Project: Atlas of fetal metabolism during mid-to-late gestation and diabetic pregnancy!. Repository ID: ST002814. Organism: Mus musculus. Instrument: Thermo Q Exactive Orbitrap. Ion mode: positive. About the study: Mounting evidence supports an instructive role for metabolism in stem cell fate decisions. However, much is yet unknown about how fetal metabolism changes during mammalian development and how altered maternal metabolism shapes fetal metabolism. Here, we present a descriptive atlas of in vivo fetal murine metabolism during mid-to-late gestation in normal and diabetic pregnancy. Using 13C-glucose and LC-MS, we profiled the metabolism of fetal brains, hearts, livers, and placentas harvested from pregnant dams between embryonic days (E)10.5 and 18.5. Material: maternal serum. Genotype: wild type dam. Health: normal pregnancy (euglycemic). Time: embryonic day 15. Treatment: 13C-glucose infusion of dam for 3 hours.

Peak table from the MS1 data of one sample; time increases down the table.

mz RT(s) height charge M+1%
211.1431 1536 4.4e3 - -
104.0987 1536 4.4e3 - -
134.0805 1536 4.3e3 - -
205.1076 1536 4.0e3 - -
204.0857 1536 3.9e3 - -
231.1580 1536 3.7e3 - -
194.1282 1536 3.6e3 - -
212.1108 1540 5.8e3 - -
89.0712 1540 4.0e3 - -
240.1348 1540 3.7e3 - -
238.1985 1540 3.4e3 - -
202.2157 1543 2.0e4 - -
616.1735 1543 3.3e3 - -
228.2675 1547 7.1e3 - -
171.1039 1547 5.9e3 - -
194.1535 1547 4.7e3 - -
193.1427 1547 4.3e3 - -
195.1373 1547 4.0e3 - -
148.0962 1547 4.0e3 - -
241.2153 1547 3.6e3 - -
113.0596 1550 4.4e3 - -
150.0756 1550 4.4e3 - -
212.1158 1554 8.3e3 - -
242.1741 1557 4.0e3 - -
198.0003 1557 4.0e3 - -
468.3870 1561 4.7e3 - -
287.2202 1561 4.1e3 - -
205.1427 1561 3.3e3 - -
139.0749 1568 3.4e3 - -
171.1053 1571 5.2e3 - -
241.1436 1571 4.5e3 - -
201.1477 1571 4.4e3 - -
324.1425 1571 4.3e3 - -
238.1985 1571 4.0e3 - -
145.9849 1571 3.7e3 - -
171.0527 1575 9.0e3 - -
214.2158 1575 5.1e3 - -
200.2364 1578 7.0e3 - -
174.1846 1578 5.7e3 - -
91.0544 1578 5.2e3 - -
258.2052 1578 4.0e3 - -
136.1117 1578 3.9e3 - -
265.1649 1578 3.9e3 - -
223.1681 1582 4.4e3 - -
343.2040 1582 4.0e3 - -
209.0592 1582 3.8e3 - -
215.1380 1582 3.7e3 - -
344.0327 1582 3.7e3 - -
213.1950 1585 7.1e3 - -
299.2567 1585 4.7e3 - -
155.0809 1585 4.2e3 - -
171.1230 1585 4.1e3 - -
208.1619 1585 3.9e3 - -
500.8874 1585 3.7e3 - -
170.0808 1585 3.6e3 - -
158.1898 1589 2.9e4 - -
167.0810 1589 4.3e3 - -
171.2080 1589 4.3e3 - -
410.1824 1589 4.3e3 - -
174.0755 1589 3.8e3 - -
257.2656 1589 3.7e3 - -
186.2210 1592 3.4e4 1 13
193.1427 1592 3.9e3 - -
380.3349 1592 3.8e3 - -
171.1062 1596 6.1e3 - -
536.1628 1596 3.8e3 - -
179.1059 1599 4.9e3 - -
460.0326 1599 4.5e3 - -
211.0665 1599 4.3e3 - -
243.1943 1599 4.3e3 - -
309.1795 1599 3.8e3 - -
153.0501 1599 3.6e3 - -
168.0957 1603 4.1e3 - -
231.1580 1606 4.4e3 - -
288.1944 1606 4.3e3 - -
247.2257 1610 4.3e3 - -
468.3873 1613 4.6e3 - -
338.3401 1613 4.3e3 - -
212.0629 1620 2.8e4 - -
171.1369 1620 2.2e4 - -
242.1741 1620 3.7e3 - -
212.1725 1624 1.8e4 - -
171.0898 1624 1.0e4 - -
150.0756 1624 4.6e3 - -
319.1650 1624 3.8e3 - -
239.0402 1624 3.6e3 - -
366.9157 1624 3.5e3 - -
239.1776 1627 3.8e3 - -
212.0594 1634 3.7e4 - -
171.1045 1634 5.3e3 - -
171.1062 1637 5.2e3 - -
224.0905 1637 3.8e3 - -
231.0497 1637 3.8e3 - -
225.1837 1641 3.3e3 - -
405.2981 1648 4.2e3 - -
366.2088 1648 3.7e3 - -
216.2314 1651 4.1e3 - -
452.3923 1651 3.8e3 - -
170.0807 1655 4.3e3 - -
234.0371 1655 3.8e3 - -
333.1878 1655 3.7e3 - -
